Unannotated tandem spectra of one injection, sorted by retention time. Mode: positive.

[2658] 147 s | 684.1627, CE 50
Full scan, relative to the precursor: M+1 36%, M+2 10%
• 74.0235;124
• 82.0429;155
• 498.1519;284
• 521.1395;969
• 562.1703;155
• 594.1667;999
• 612.1762;137
• 638.1658;297
• 651.9845;137
• 656.1713;199

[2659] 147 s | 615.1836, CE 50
• 452.0792;32
• 466.1035;42
• 467.1083;52
• 480.1216;38
• 481.1242;102
• 482.1329;185
• 483.1315;46
• 495.1420;90
• 496.1496;551
• 497.1549;762
• 498.1511;242
• 555.1676;47
• 556.1700;726
• 557.1620;191
• 615.1829;999

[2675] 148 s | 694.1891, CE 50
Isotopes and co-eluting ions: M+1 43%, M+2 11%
• 138.1185;115
• 497.1454;364
• 498.1493;567
• 557.1595;645
• 602.1414;125
• 616.1752;999

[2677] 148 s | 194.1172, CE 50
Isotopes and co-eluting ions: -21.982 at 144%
• 44.9193;240
• 58.0652;402
• 107.0496;279
• 135.0442;999
• 194.1176;679

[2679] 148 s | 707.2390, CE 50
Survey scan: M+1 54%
• 79.0766;545
• 170.8088;696
• 309.3166;699
• 349.3670;519
• 497.1472;564
• 617.1823;999

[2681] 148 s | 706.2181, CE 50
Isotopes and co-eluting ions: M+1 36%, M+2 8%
• 86.9854;436
• 494.2363;431
• 498.1522;607
• 557.1682;745
• 616.1720;999

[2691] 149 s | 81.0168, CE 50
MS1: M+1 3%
• 55.9057;35
• 63.0065;113
• 65.9934;175
• 81.0169;999

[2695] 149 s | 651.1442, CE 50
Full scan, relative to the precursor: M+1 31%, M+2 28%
• 92.0535;108
• 187.2289;104
• 299.8938;112
• 468.1027;115
• 481.1178;131
• 482.1210;331
• 483.1246;484
• 496.1364;177
• 497.1408;633
• 498.1509;392
• 541.1343;217
• 542.1409;260
• 556.1537;190
• 557.1645;483
• 592.1287;194
• 615.1683;999
• 616.1763;220
• 651.1514;209

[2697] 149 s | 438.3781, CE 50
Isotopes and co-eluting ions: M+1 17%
• 89.0596;999
• 163.0035;774
• 328.0618;752
• 427.2337;872

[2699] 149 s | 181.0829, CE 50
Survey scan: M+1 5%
• 45.0447;999
• 48.6498;603
• 53.8175;676
• 64.5451;521
• 108.1932;643
• 129.3513;522
• 162.3829;622

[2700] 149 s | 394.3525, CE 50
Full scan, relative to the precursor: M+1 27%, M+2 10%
• 76.9106;688
• 94.9077;649
• 124.1145;729
• 134.0969;999
• 230.0863;657
• 282.3242;702

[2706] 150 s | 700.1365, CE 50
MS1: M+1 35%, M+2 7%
• 82.2749;759
• 88.8916;707
• 113.4684;753
• 119.5509;802
• 140.8698;770
• 147.4501;904
• 217.7993;745
• 290.5291;999

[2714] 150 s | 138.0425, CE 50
• 55.0292;174
• 55.9343;249
• 67.0868;152
• 95.0434;439
• 110.0353;391
• 111.0385;999
• 114.9720;225
• 120.0396;901

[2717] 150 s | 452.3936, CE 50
• 89.0597;999
• 111.1386;609
• 147.9576;656
• 215.8986;589
• 295.1607;692
• 351.1985;631

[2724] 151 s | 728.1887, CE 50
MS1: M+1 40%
• 212.7541;100
• 359.3722;110
• 498.1476;256
• 521.1391;999
• 550.1780;144
• 579.1445;143
• 594.1684;664
• 612.1714;162
• 656.1624;201

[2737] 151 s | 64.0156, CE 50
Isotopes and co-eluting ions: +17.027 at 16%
• 42.0932;826
• 46.8101;832
• 49.1015;929
• 50.4425;999
• 52.1592;926

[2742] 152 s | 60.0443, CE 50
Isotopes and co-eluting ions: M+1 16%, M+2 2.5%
• 43.0178;376
• 60.0443;999

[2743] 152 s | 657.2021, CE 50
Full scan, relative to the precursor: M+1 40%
• 81.2467;981
• 118.9318;883
• 616.1759;999

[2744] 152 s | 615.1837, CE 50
• 466.1008;42
• 467.1103;72
• 481.1280;105
• 482.1322;149
• 483.1302;46
• 495.1418;79
• 496.1507;588
• 497.1553;777
• 498.1478;188
• 555.1682;36
• 556.1705;751
• 557.1627;204
• 615.1832;999

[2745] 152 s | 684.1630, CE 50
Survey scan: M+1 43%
• 172.8252;297
• 465.8175;376
• 521.1425;999
• 544.6176;367
• 594.1694;482
• 612.1739;374

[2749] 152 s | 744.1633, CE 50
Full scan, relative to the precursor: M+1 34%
• 144.9176;914
• 155.6528;866
• 156.6999;872
• 162.4196;757
• 195.9046;928
• 197.4158;941
• 228.4313;999

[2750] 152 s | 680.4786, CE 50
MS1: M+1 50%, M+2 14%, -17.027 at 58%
• 71.9323;977
• 111.0630;994
• 378.0587;999
• 612.0482;878

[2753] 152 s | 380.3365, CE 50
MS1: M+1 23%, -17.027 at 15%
• 84.3051;999
• 139.9968;931
• 224.6587;976
• 367.1852;903

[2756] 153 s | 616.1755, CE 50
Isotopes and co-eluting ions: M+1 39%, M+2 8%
• 468.1016;39
• 482.1184;60
• 483.1259;109
• 496.1339;27
• 497.1414;333
• 498.1494;567
• 557.1624;662
• 616.1754;999

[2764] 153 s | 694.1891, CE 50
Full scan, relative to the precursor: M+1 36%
• 231.0659;152
• 418.4858;168
• 483.1224;191
• 497.1429;240
• 498.1497;690
• 557.1631;588
• 588.7327;174
• 616.1761;999

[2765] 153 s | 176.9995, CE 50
• 40.9613;999
• 43.6804;297
• 56.3219;250
• 64.6149;246
• 64.9630;238
• 75.8276;255
• 81.3360;271
• 83.4726;337

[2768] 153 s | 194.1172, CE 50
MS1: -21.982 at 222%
• 58.0653;363
• 63.6092;287
• 82.1641;329
• 87.3781;300
• 135.0442;999
• 146.2368;339
• 194.1173;541

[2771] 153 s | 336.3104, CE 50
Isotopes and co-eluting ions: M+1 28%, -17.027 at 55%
• 50.7642;888
• 153.2696;893
• 264.0409;999

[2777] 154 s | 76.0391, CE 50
• 55.9751;340
• 76.0395;999

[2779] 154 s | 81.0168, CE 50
• 60.0045;45
• 63.0066;143
• 65.9935;224
• 81.0168;999

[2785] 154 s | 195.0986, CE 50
• 45.0335;999
• 68.9862;117
• 89.0596;332

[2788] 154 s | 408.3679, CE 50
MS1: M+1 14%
• 56.2585;999
• 73.0043;877
• 93.2905;785
• 132.0434;907
• 134.5520;967
• 181.7609;917
• 258.7015;885

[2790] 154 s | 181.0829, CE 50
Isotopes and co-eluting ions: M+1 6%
• 43.6357;195
• 45.0446;999
• 51.3049;228
• 51.6460;182
• 89.8628;213
• 94.3187;216
• 104.3180;206
• 111.0767;180

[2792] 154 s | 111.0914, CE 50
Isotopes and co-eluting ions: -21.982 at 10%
• 70.0650;182
• 111.0915;999

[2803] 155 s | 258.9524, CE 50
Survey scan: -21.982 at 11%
• 50.5269;814
• 167.0732;999

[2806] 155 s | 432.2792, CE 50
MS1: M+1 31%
• 108.1464;936
• 109.0620;944
• 116.9681;855
• 138.1344;999

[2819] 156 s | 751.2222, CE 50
• 257.1895;256
• 293.2505;217
• 351.8421;217
• 478.0798;255
• 496.1525;658
• 497.1527;731
• 498.1470;279
• 556.1696;835
• 557.1575;330
• 614.1860;242
• 615.1806;999
• 616.1808;394

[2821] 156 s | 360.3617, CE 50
• 58.0652;578
• 91.0544;999
• 268.3014;419
• 360.3645;735

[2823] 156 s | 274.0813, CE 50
• 63.1075;245
• 67.2601;252
• 70.6398;260
• 109.3915;232
• 115.1746;253
• 137.0463;999
• 138.0491;928
• 197.0757;242

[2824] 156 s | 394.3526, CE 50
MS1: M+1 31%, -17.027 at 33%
• 124.0865;999
• 134.0977;978
• 152.1550;899
• 214.0115;979
• 308.9075;963
• 331.6940;974

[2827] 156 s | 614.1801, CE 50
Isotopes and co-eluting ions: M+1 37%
• 466.1054;48
• 479.1138;33
• 480.1204;79
• 481.1313;145
• 494.1388;43
• 495.1465;453
• 496.1542;775
• 555.1674;692
• 614.1803;999

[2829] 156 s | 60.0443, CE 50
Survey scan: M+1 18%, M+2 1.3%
• 43.0178;373
• 60.0443;999

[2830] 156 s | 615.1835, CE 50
• 217.8968;31
• 448.0058;31
• 467.1077;47
• 468.1082;31
• 480.1175;33
• 481.1256;111
• 482.1325;132
• 495.1416;113
• 496.1501;438
• 497.1555;759
• 498.1499;179
• 555.1665;61
• 556.1710;688
• 557.1638;195
• 615.1830;999

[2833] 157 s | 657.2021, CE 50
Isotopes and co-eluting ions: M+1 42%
• 72.3678;817
• 74.8653;741
• 76.3683;999
• 78.8934;896
• 94.7837;780
• 101.7934;794
• 106.5650;913
• 109.9751;840
• 526.0839;896

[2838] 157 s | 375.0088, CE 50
• 55.8162;970
• 80.7627;951
• 112.5919;999

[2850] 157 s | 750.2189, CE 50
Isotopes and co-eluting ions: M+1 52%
• 85.9142;82
• 153.1696;87
• 278.0870;105
• 481.1305;202
• 495.1479;324
• 496.1572;637
• 555.1678;866
• 614.1808;999
• 670.2359;99

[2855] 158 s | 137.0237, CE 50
• 82.0397;110
• 94.0398;580
• 110.0347;999
• 119.0350;787
• 137.0236;82

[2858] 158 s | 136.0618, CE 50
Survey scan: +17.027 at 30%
• 82.0392;89
• 94.0398;565
• 110.0349;999
• 119.0351;911
• 136.0619;812

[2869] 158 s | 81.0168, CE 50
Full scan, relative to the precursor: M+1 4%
• 54.0338;51
• 63.0065;152
• 64.0145;46
• 65.9935;243
• 81.0169;999

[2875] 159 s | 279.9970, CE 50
• 52.0599;846
• 69.4891;884
• 79.5897;999
• 80.7182;779
• 99.9029;925

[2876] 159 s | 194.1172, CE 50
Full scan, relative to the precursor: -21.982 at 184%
• 64.5703;438
• 70.5219;373
• 135.0443;999
• 139.5797;360
• 194.1168;678

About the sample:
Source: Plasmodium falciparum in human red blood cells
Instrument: Thermo Orbitrap Exploris 240
This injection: health: infected; time: 12 h; dose: 41 µM; strain: PfD7-GFP; material: red blood cells; chromatography: HILIC; Atlantis Premier BEH Z-HILIC (100 x 2.1mm, 1.7um)
Study: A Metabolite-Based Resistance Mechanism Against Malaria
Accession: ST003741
